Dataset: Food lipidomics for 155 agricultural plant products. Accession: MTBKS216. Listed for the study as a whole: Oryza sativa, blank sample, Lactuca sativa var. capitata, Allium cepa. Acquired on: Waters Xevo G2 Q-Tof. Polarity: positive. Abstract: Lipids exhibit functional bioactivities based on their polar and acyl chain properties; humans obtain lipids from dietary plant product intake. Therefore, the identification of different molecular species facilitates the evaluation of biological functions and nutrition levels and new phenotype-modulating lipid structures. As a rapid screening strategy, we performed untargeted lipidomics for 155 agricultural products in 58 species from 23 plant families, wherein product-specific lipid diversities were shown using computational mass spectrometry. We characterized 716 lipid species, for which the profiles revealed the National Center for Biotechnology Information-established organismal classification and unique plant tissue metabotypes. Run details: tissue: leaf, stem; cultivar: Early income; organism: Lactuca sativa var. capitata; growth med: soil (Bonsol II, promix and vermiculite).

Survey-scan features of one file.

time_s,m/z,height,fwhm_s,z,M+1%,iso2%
113,615.400,5.3e2,7,-,-,-
113,181.122,4.6e2,3,-,-,-
113,984.799,3.8e2,2,-,-,-
113,999.573,7.8e2,2,-,-,-
113,190.958,7.4e2,4,-,-,-
113,614.232,6.0e2,3,-,-,-
113,535.366,5.4e2,1,-,-,-
113,407.272,4.4e2,4,-,-,-
113,615.229,4.3e2,5,-,-,-
113,498.335,4.3e2,2,-,-,-
113,320.205,3.7e2,2,-,-,-
113,118.089,3.5e2,2,-,-,-
113,344.318,7.6e2,3,-,-,-
113,188.959,7.3e2,5,-,-,-
114,539.321,1.4e3,2,1,30,-
114,633.398,8.1e2,1,-,-,-
114,616.407,5.4e2,13,-,-,-
114,999.551,5.2e2,1,-,-,-
114,424.369,4.6e2,2,-,-,-
114,1313.423,3.1e2,2,-,-,-
114,149.931,8.5e2,7,-,-,-
114,144.983,3.4e2,5,-,-,-
114,170.132,6.5e2,2,-,-,-
114,363.306,1.0e3,2,-,-,-
115,454.289,1.4e3,4,-,-,-
115,603.441,5.2e2,2,-,-,-
115,199.173,3.7e2,7,-,-,-
115,289.271,3.6e2,4,-,-,-
115,149.023,5.6e2,2,-,-,-
115,629.468,4.5e2,2,-,-,-
115,363.314,4.0e2,2,-,-,-
115,380.331,3.6e2,2,-,-,-
115,330.300,3.6e2,4,-,-,-
116,319.285,1.6e3,4,-,-,-
116,676.456,4.0e2,4,-,-,-
117,617.428,4.5e2,6,-,-,-
117,1001.053,3.8e2,5,-,-,-
117,997.058,3.7e2,4,-,-,-
117,1329.062,3.4e2,3,-,-,-
117,336.323,3.8e2,5,-,-,-
